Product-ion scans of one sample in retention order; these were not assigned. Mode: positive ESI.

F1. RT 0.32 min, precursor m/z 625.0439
[393.9701,4];[475.9933,4];[477.9898,6];[540.0063,15];[541.0094,4];[558.0176,5];[622.0289,100];[623.0321,34]

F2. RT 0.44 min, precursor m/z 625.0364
[393.9706,3];[455.9876,3];[477.9906,6];[540.0061,14];[541.0117,3];[558.0171,5];[622.0291,100];[623.0323,37]

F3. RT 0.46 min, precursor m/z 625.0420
[393.9702,4];[477.9897,6];[540.0053,15];[541.0098,4];[558.0184,5];[622.0286,100];[623.0323,38]

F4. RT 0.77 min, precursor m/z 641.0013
[147.9502,42];[246.8931,41];[249.1312,48];[346.9291,37];[351.1811,39];[384.7982,40];[403.9214,37];[425.2204,48];[441.3938,37];[602.0176,100]

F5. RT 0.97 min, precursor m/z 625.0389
[393.9700,3];[477.9896,6];[540.0066,15];[541.0094,4];[558.0158,6];[622.0286,100];[623.0320,37]

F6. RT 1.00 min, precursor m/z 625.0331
[393.9714,4];[455.9868,3];[475.9950,4];[477.9889,6];[540.0064,15];[541.0069,4];[558.0172,4];[622.0288,100];[623.0315,35]

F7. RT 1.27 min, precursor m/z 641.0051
[351.9700,55];[393.9546,40];[394.1760,40];[398.9243,38];[459.2058,43];[539.9697,41];[557.9543,39];[583.0018,40];[602.0258,100];[619.9612,39]

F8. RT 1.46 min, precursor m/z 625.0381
[393.9704,4];[475.9936,3];[477.9877,5];[540.0058,14];[541.0097,4];[558.0167,5];[622.0290,100];[623.0325,34]

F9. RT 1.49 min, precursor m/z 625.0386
[393.9685,3];[475.9948,3];[477.9888,6];[540.0061,14];[541.0082,4];[558.0178,5];[622.0284,100];[623.0310,37]

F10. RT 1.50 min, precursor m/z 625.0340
[393.9696,4];[477.9894,6];[540.0048,16];[541.0085,4];[558.0168,5];[622.0284,100];[623.0308,31]

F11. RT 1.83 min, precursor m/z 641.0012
[256.0163,20];[365.0474,22];[473.8089,16];[476.9094,18];[487.9961,19];[517.9973,25];[519.1775,17];[540.0077,26];[582.0126,35];[602.0195,100]

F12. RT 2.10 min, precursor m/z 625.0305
[393.9700,4];[455.9864,3];[475.9932,3];[477.9889,6];[540.0055,14];[541.0087,3];[558.0168,4];[622.0287,100];[623.0319,35]

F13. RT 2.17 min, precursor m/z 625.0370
[393.9718,4];[475.9922,3];[477.9889,6];[540.0050,14];[541.0086,4];[558.0168,5];[622.0283,100];[623.0316,35]

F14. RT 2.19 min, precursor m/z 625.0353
[393.9708,4];[477.9897,5];[540.0063,12];[541.0089,3];[558.0167,5];[622.0285,100];[623.0322,35]

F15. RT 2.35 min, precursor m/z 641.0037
[132.9872,26];[361.0351,27];[371.9796,27];[437.7826,21];[455.9806,26];[486.9840,34];[495.8435,26];[520.8553,22];[602.0123,100];[603.0433,24]

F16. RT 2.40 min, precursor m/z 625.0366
[393.9700,4];[455.9886,3];[475.9936,4];[477.9907,5];[540.0057,14];[541.0096,4];[558.0190,5];[622.0289,100];[623.0319,37]

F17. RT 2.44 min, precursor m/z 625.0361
[393.9697,4];[455.9882,3];[475.9934,4];[477.9882,6];[540.0066,14];[541.0111,3];[558.0156,5];[622.0285,100];[623.0311,34]

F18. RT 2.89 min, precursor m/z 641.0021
[217.0760,24];[226.9808,20];[232.9996,20];[240.9449,24];[366.9081,22];[469.0991,32];[582.0275,26];[602.0272,100];[603.0275,22];[635.9792,27]

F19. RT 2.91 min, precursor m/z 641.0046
[296.8891,34];[336.9373,47];[349.0585,31];[354.2471,31];[362.9993,35];[463.0521,32];[488.8919,32];[582.0145,36];[602.0450,100];[603.0383,82]

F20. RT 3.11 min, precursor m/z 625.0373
[393.9697,4];[455.9889,3];[475.9940,4];[477.9901,6];[540.0059,15];[541.0070,4];[558.0147,5];[622.0286,100];[623.0320,39]

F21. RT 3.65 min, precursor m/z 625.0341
[393.9689,4];[455.9876,4];[475.9935,4];[477.9891,6];[540.0060,14];[541.0101,3];[558.0141,5];[622.0295,100];[623.0329,34]

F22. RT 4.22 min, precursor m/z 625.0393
[393.9703,5];[413.9763,3];[455.9857,3];[475.9946,3];[477.9892,5];[540.0070,12];[541.0085,3];[558.0171,5];[622.0290,100];[623.0314,33]

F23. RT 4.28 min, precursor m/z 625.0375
[393.9727,4];[455.9880,3];[475.9914,3];[477.9884,6];[540.0068,15];[541.0071,4];[558.0146,5];[622.0295,100];[623.0317,38]

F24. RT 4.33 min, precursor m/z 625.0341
[393.9714,4];[455.9886,3];[475.9927,4];[477.9902,5];[540.0071,14];[541.0082,4];[558.0174,5];[622.0289,100];[623.0311,31]

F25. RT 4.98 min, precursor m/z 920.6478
[86.0973,60];[120.0819,100];[129.1030,100];[136.0762,54];[200.1385,57];[260.1091,53];[376.2118,47];[522.2758,49];[546.1870,51];[782.7665,54]

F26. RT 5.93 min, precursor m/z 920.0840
[120.0807,100];[129.1008,50];[136.0773,43];[138.0568,80];[199.1830,43];[203.1042,50];[204.0879,42];[226.1160,38];[229.1185,43];[240.0969,40]

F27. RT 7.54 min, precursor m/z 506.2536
[105.0703,100];[106.0717,4];[111.0448,4];[119.0502,21];[121.0695,8];[129.0537,6];[142.0782,4];[249.1123,20];[249.1763,3];[250.1187,5]

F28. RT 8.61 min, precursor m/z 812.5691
[184.0742,83];[197.1116,5];[306.2800,5];[308.2949,7];[326.3049,6];[430.8466,5];[552.5364,100];[553.5376,59];[554.5241,6];[630.6024,5]

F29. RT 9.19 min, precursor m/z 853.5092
[169.0737,4];[184.0748,5];[290.9229,4];[305.9812,100];[306.9818,16];[307.9861,5];[375.0771,4];[676.4971,8];[678.5065,5];[853.5106,29]

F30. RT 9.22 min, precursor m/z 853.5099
[104.1062,10];[206.0557,7];[303.9850,12];[305.9811,100];[306.9773,20];[307.9803,7];[521.5936,4];[676.4995,9];[677.5143,5];[853.5164,22]

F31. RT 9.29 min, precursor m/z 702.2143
[184.0721,23];[223.0645,47];[285.0092,29];[299.0611,68];[303.0198,21];[355.0725,100];[356.0730,28];[357.0691,24];[359.0273,54];[429.0930,21]

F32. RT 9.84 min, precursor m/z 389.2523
[131.0870,9];[184.8891,12];[185.8927,8];[186.0527,7];[195.0304,8];[344.3877,6];[387.2038,12];[387.2316,32];[387.2755,12];[389.2525,100]

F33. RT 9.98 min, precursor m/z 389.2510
[80.9474,6];[136.0788,7];[175.0853,6];[184.8884,8];[189.0986,8];[343.1854,6];[387.2120,10];[387.2407,25];[387.2686,24];[389.2502,100]

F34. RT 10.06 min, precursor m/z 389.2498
[116.0705,8];[123.1195,7];[184.8890,12];[203.0214,7];[207.0331,7];[279.1026,8];[299.0631,8];[313.1945,10];[387.2372,40];[389.2498,100]

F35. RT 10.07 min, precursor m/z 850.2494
[223.0629,24];[225.0424,23];[285.0087,34];[299.0632,51];[341.0126,16];[355.0695,100];[356.0714,28];[359.0278,33];[371.1046,34];[429.0899,45]

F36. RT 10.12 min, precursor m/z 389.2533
[82.9445,26];[142.9765,18];[184.8847,39];[224.1332,26];[232.9864,20];[286.1228,19];[291.9592,25];[387.2378,100]

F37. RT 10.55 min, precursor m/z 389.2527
[125.0586,7];[134.9790,7];[166.0989,6];[186.1376,9];[205.0464,6];[213.0135,5];[295.8639,7];[369.1324,7];[387.2340,25];[389.2523,100]

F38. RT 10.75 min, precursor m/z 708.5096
[439.2009,17];[495.2654,93];[496.2680,34];[551.3264,100];[552.3333,40];[607.3896,85];[608.3931,35];[609.4089,12];[663.4468,68];[664.4553,31]

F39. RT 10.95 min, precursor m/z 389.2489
[175.0258,7];[202.0644,5];[252.1212,7];[261.0881,8];[287.1495,6];[333.1726,6];[346.1365,7];[387.2342,23];[387.2741,12];[389.2511,100]

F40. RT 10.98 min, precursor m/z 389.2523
[162.0132,6];[202.9230,8];[219.8886,8];[260.1096,7];[343.1719,7];[371.3406,6];[387.1947,10];[387.2322,14];[387.2702,18];[389.2527,100]

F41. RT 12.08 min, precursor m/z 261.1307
[124.0871,9];[137.0631,6];[149.0786,6];[160.0869,10];[169.1055,5];[189.0883,6];[203.0958,7];[219.1296,6];[242.0991,9];[261.1299,100]

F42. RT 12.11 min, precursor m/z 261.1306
[124.0901,7];[138.0944,6];[151.0884,6];[164.1047,9];[174.0679,6];[175.1016,12];[181.0083,7];[182.0479,7];[229.1613,6];[261.1291,100]

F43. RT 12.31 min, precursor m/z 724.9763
[582.0161,12];[681.9580,9];[683.9495,22];[685.9506,7];[701.9596,100];[702.9586,16];[703.9596,38];[704.9666,5];[711.9584,14];[713.9524,8]

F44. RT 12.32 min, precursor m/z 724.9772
[582.0184,12];[602.0299,8];[681.9547,14];[683.9512,17];[685.9407,6];[701.9604,100];[702.9626,11];[703.9590,33];[711.9561,16];[713.9483,6]

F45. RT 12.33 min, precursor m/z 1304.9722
[683.9504,18];[685.9518,6];[701.9620,100];[702.9655,13];[703.9603,42];[704.9623,6];[711.9555,10];[713.9608,5];[1304.9747,19]

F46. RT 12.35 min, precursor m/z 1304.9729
[681.9643,4];[683.9485,17];[685.9490,5];[701.9620,100];[702.9669,10];[703.9602,43];[704.9600,4];[711.9545,14];[713.9572,5];[1304.9668,24]

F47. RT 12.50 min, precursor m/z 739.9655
[502.0082,28];[540.0074,36];[602.0243,41];[622.0192,28];[677.9628,100];[678.9681,19];[695.9717,86];[696.9795,17];[721.9539,82];[739.9600,70]

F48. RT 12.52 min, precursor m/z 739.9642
[540.0026,51];[602.0229,73];[677.9648,92];[678.9666,28];[693.9693,21];[695.9752,77];[696.9632,16];[721.9583,87];[722.9506,19];[739.9609,100]

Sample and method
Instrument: impact
Run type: blank
Method: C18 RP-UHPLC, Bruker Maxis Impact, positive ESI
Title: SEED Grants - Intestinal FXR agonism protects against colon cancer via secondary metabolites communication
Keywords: SEED Grants, Mouse, GNPS, Metabolomics
